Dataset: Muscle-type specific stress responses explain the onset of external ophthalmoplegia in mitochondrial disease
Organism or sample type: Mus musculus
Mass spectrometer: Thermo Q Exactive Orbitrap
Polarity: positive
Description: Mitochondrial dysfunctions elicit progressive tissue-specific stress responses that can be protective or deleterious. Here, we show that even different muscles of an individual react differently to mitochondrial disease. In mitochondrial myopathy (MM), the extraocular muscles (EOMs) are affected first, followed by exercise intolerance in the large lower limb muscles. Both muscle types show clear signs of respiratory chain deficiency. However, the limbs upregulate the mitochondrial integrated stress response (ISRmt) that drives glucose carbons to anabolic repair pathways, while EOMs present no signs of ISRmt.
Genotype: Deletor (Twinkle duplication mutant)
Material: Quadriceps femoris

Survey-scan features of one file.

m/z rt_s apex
145.105 362 3.6e6
61.040 363 2.7e7
61.040 365 6.2e7
76.076 365 1.7e7
61.040 366 7.5e7
76.076 369 2.1e7
121.072 369 1.4e7
102.066 369 3.7e6
61.040 371 1.7e8
64.016 371 4.4e6
61.040 373 2.2e8
121.072 373 2.2e7
86.097 373 6.9e6
102.066 374 5.5e6
61.040 376 2.0e8
132.102 376 8.8e7
64.016 378 4.4e6
86.096 379 2.0e7
132.102 383 1.6e8
86.096 383 2.1e7
133.105 384 1.1e7
205.121 385 5.3e6
83.060 385 4.3e6
62.982 385 3.0e6
204.133 388 1.7e7
359.104 389 6.4e6
205.121 389 6.0e6
204.123 391 2.0e9
58.065 391 5.6e6
85.028 392 7.5e6
226.105 392 3.4e6
204.046 393 4.0e6
204.115 394 1.4e7
204.108 394 4.3e6
204.142 394 3.8e6
206.127 395 1.4e7
204.136 395 6.4e6
64.016 395 4.7e6
204.113 396 1.6e7
85.028 396 8.6e6
83.060 396 7.2e6
128.954 396 5.4e6
62.982 396 4.3e6
74.097 396 3.3e6
144.928 398 4.3e6
128.954 401 5.3e6
127.073 405 1.2e7
130.086 406 4.2e6
102.055 407 4.1e6
145.061 407 3.5e6
199.069 407 3.0e6
299.172 408 7.3e6
118.081 409 4.6e6
61.040 409 3.3e6
118.092 410 6.8e6
140.068 410 6.4e6
137.046 412 5.8e6
118.086 413 9.3e8
235.165 413 9.4e6
332.164 413 7.0e6
58.065 413 6.8e6
156.042 413 4.3e6
119.084 413 3.7e6
59.073 414 4.7e6
118.082 416 7.9e6
132.102 417 9.9e7
86.097 417 1.9e7
174.185 417 1.2e7
218.139 417 6.8e6
118.083 417 4.9e6
59.073 417 4.9e6
150.090 417 3.5e6
74.097 423 4.0e6
150.059 424 1.4e8
291.070 424 2.9e7
269.088 425 9.7e7
575.125 425 3.5e6
559.151 425 3.3e6
248.149 427 7.2e7
104.053 427 1.3e7
537.169 427 7.2e6
119.090 427 6.8e6
83.060 427 6.6e6
137.046 428 2.2e8
133.032 428 5.9e7
418.139 428 3.8e6
138.043 428 3.3e6
307.044 429 5.0e7
104.071 429 4.4e6
164.092 432 3.3e7
83.060 438 3.5e6
227.114 438 3.2e6
144.928 442 3.3e6
228.098 446 8.9e6
83.060 446 7.1e6
157.061 446 6.2e6
104.071 446 5.2e6
78.956 446 5.1e6
74.097 446 4.7e6
123.055 446 3.7e6
